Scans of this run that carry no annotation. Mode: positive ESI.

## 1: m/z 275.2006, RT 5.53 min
{"mz": [67.0548, 81.0704, 91.0546, 93.0703, 95.0859, 105.0702, 119.0857, 133.1013, 147.1167, 275.2005], "int": [50, 62, 67, 59, 56, 82, 100, 98, 73, 99]}

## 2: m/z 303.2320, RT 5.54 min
{"mz": [81.0704, 95.0859, 107.0860, 109.1015, 119.0859, 121.1014, 123.1173, 137.0962, 151.1120, 207.1746], "int": [32, 35, 35, 31, 29, 36, 36, 34, 47, 100]}

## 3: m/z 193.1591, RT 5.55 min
{"mz": [69.0705, 93.0704, 107.0860, 109.0652, 119.0859, 123.1171, 133.1014, 135.1171, 175.1484, 193.1590], "int": [29, 29, 44, 100, 35, 29, 38, 65, 62, 79]}

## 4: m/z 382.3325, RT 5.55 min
{"mz": [64.0100, 81.0704, 84.0814, 91.0547, 95.0859, 126.0918, 128.1072, 140.1070, 364.3205, 382.3333], "int": [7, 3, 17, 3, 3, 4, 100, 4, 5, 79]}

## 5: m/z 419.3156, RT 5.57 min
{"mz": [95.0860, 107.0858, 109.1016, 111.0444, 119.0859, 121.1015, 133.1011, 135.1170, 147.1168, 191.1795], "int": [64, 32, 51, 100, 26, 57, 27, 44, 26, 93]}

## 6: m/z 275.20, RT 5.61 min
{"mz": [81.0704, 91.0546, 93.0702, 105.0701, 107.0858, 119.0856, 133.1011, 145.1012, 147.1167, 275.2004], "int": [41, 51, 38, 82, 36, 83, 87, 35, 70, 100]}

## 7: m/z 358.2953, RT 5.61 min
{"mz": [60.0450, 67.0548, 69.0705, 81.0703, 95.0858, 102.0552, 109.1015, 119.0857, 262.2527, 280.2631], "int": [100, 15, 12, 23, 20, 17, 14, 13, 47, 23]}

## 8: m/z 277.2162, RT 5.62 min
{"mz": [67.0548, 79.0547, 81.0703, 93.0702, 95.0858, 107.0857, 121.1012, 135.1167, 149.1322, 277.2158], "int": [33, 38, 39, 68, 31, 47, 100, 58, 23, 22]}

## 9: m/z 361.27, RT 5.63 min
{"mz": [64.0616, 81.0703, 95.0857, 107.0858, 109.1013, 121.1012, 127.1116, 133.1009, 161.1325, 203.1791], "int": [33, 25, 51, 34, 100, 38, 49, 27, 25, 35]}

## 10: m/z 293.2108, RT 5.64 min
{"mz": [67.0547, 71.0860, 81.0703, 93.0703, 95.0857, 99.0807, 151.1116, 161.0957, 177.1273, 293.2110], "int": [54, 100, 59, 54, 64, 49, 64, 46, 84, 49]}

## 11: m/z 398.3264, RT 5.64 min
{"mz": [81.0702, 84.0812, 95.0858, 112.0757, 114.0914, 126.0911, 332.2939, 350.3045, 380.3152, 381.3185], "int": [12, 11, 13, 36, 15, 17, 23, 33, 100, 9]}

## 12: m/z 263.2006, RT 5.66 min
{"mz": [67.0548, 69.0705, 81.0703, 93.0701, 95.0858, 109.1014, 119.0856, 133.1011, 147.1167, 217.1946], "int": [79, 54, 100, 72, 92, 64, 56, 93, 66, 56]}

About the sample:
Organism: Euphorbiaceae
MS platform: Q-Exactive Plus
Preparation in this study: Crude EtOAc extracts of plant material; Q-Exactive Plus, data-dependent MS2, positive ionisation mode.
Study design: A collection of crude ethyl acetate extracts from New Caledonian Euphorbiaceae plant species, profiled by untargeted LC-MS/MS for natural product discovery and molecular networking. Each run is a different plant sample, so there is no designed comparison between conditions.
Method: Q-Exactive Plus, ddMS2, positive mode
Setting: New Caledonia
Extract: ethyl acetate
Material: plant crude extract
Data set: New Caledonian Euphorbiaceae part1
Keywords: euphorbiaceae, new-caledonia
